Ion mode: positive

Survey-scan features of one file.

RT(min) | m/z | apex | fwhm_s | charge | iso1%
0.72 | 214.917 | 1.2e2 | 4 | - | -
0.72 | 183.967 | 1.2e2 | 4 | - | -
0.72 | 127.027 | 1.2e2 | 4 | - | -
0.72 | 415.883 | 1.2e2 | 4 | - | -
0.72 | 112.970 | 1.1e2 | 5 | - | -
0.72 | 414.885 | 1.1e2 | 4 | - | -
0.72 | 385.923 | 8.9e1 | 4 | - | -
0.72 | 245.020 | 8.7e1 | 3 | - | -
0.72 | 201.975 | 8.1e1 | 4 | - | -
0.72 | 147.052 | 7.2e1 | 5 | - | -
0.72 | 130.044 | 7.0e1 | 3 | - | -
0.72 | 256.942 | 6.6e1 | 4 | - | -
0.72 | 416.875 | 6.5e1 | 4 | - | -
0.72 | 557.861 | 6.2e1 | 4 | - | -
0.72 | 556.868 | 5.8e1 | 3 | - | -
0.72 | 244.873 | 5.4e1 | 4 | - | -
0.73 | 140.963 | 3.2e2 | 5 | - | -
0.73 | 213.918 | 2.8e2 | 4 | - | -
0.73 | 382.930 | 2.0e2 | 4 | - | -
0.73 | 268.953 | 1.4e2 | 4 | - | -
0.73 | 299.904 | 1.0e2 | 4 | - | -
0.73 | 700.789 | 9.3e1 | 4 | - | -
0.73 | 300.905 | 6.2e1 | 4 | - | -
0.74 | 151.039 | 1.3e2 | 6 | - | -
0.74 | 231.929 | 9.9e1 | 4 | - | -
0.74 | 202.974 | 9.6e1 | 4 | - | -
0.74 | 273.974 | 8.2e1 | 4 | - | -
0.74 | 269.950 | 6.0e1 | 4 | - | -
0.74 | 296.949 | 5.2e1 | 4 | - | -
0.76 | 320.868 | 1.0e3 | 2 | - | -
0.78 | 526.759 | 2.4e2 | 3 | - | -
0.78 | 442.799 | 1.7e2 | 4 | - | -
0.79 | 632.656 | 3.3e2 | 3 | - | -
0.79 | 802.570 | 1.3e2 | 2 | - | -
0.79 | 190.916 | 8.9e1 | 3 | - | -
0.80 | 290.848 | 2.5e3 | 4 | - | -
0.80 | 206.883 | 1.6e3 | 2 | - | -
0.80 | 122.924 | 9.9e2 | 4 | - | -
0.80 | 292.849 | 9.2e2 | 3 | - | -
0.80 | 542.733 | 5.2e2 | 3 | - | -
0.80 | 208.887 | 4.7e2 | 3 | - | -
0.80 | 458.774 | 4.6e2 | 3 | - | -
0.80 | 380.768 | 4.4e2 | 3 | - | -
0.80 | 544.731 | 2.9e2 | 3 | - | -
0.80 | 548.693 | 2.4e2 | 3 | - | -
0.80 | 460.771 | 2.3e2 | 4 | - | -
0.80 | 124.925 | 1.9e2 | 3 | - | -
0.80 | 214.847 | 1.8e2 | 3 | - | -
0.80 | 962.495 | 7.7e1 | 2 | - | -
0.80 | 207.894 | 6.4e1 | 3 | - | -
0.81 | 112.897 | 4.4e2 | 2 | - | -
0.82 | 208.975 | 4.8e2 | 2 | - | -
0.82 | 222.993 | 3.7e2 | 2 | - | -
0.82 | 204.873 | 2.5e2 | 3 | - | -
0.82 | 114.895 | 2.5e2 | 2 | - | -
0.82 | 175.123 | 1.3e2 | 2 | - | -
0.83 | 185.035 | 6.6e2 | 2 | - | -
0.83 | 171.019 | 2.1e2 | 2 | - | -
0.83 | 383.845 | 7.0e1 | 2 | - | -
0.84 | 305.137 | 1.0e2 | 4 | - | -
0.84 | 184.075 | 9.9e1 | 3 | - | -
0.84 | 105.113 | 9.0e1 | 3 | - | -
0.84 | 348.779 | 8.0e1 | 4 | - | -
0.85 | 104.105 | 4.8e2 | 4 | - | -
0.85 | 186.021 | 1.8e2 | 2 | - | -
0.85 | 174.895 | 1.4e2 | 5 | - | -
0.85 | 258.113 | 9.9e1 | 3 | - | -
0.85 | 310.829 | 9.2e1 | 4 | - | -
0.85 | 120.067 | 6.1e1 | 2 | - | -
0.85 | 130.048 | 5.0e2 | 4 | 1 | 10
0.85 | 131.057 | 5.5e1 | 3 | - | -
0.86 | 148.058 | 5.7e2 | 3 | - | -
0.86 | 147.077 | 3.3e2 | 4 | - | -
0.86 | 215.021 | 1.9e2 | 4 | - | -
0.86 | 104.071 | 1.6e2 | 2 | - | -
0.86 | 102.056 | 1.3e2 | 3 | - | -
0.86 | 149.066 | 6.1e1 | 4 | - | -
0.88 | 219.029 | 2.2e2 | 5 | - | -
0.89 | 455.116 | 7.5e2 | 3 | 1 | 19
0.90 | 381.081 | 3.0e2 | 2 | - | -
0.90 | 138.055 | 2.8e2 | 3 | - | -
0.91 | 263.017 | 7.0e2 | 8 | 1 | 11
0.91 | 247.046 | 1.3e2 | 6 | - | -
0.92 | 116.070 | 3.5e2 | 2 | - | -
0.92 | 490.180 | 3.2e2 | 4 | - | -
0.92 | 489.200 | 1.3e2 | 3 | - | -
0.92 | 161.093 | 9.5e1 | 2 | - | -
0.93 | 543.132 | 1.1e3 | 3 | 1 | 21
0.93 | 325.114 | 7.5e2 | 3 | - | -
0.93 | 335.067 | 4.4e2 | 2 | - | -
0.93 | 127.040 | 3.1e2 | 3 | - | -
0.93 | 705.188 | 2.9e2 | 4 | 1 | 33
0.93 | 505.182 | 2.2e2 | 3 | - | -
0.93 | 163.062 | 1.2e2 | 3 | - | -
0.93 | 652.235 | 6.5e1 | 2 | - | -
0.93 | 109.030 | 6.3e1 | 4 | - | -
0.93 | 868.264 | 6.1e1 | 2 | - | -
0.94 | 276.122 | 4.0e2 | 3 | - | -
0.94 | 343.125 | 3.3e2 | 3 | - | -
0.94 | 145.051 | 2.2e2 | 3 | - | -
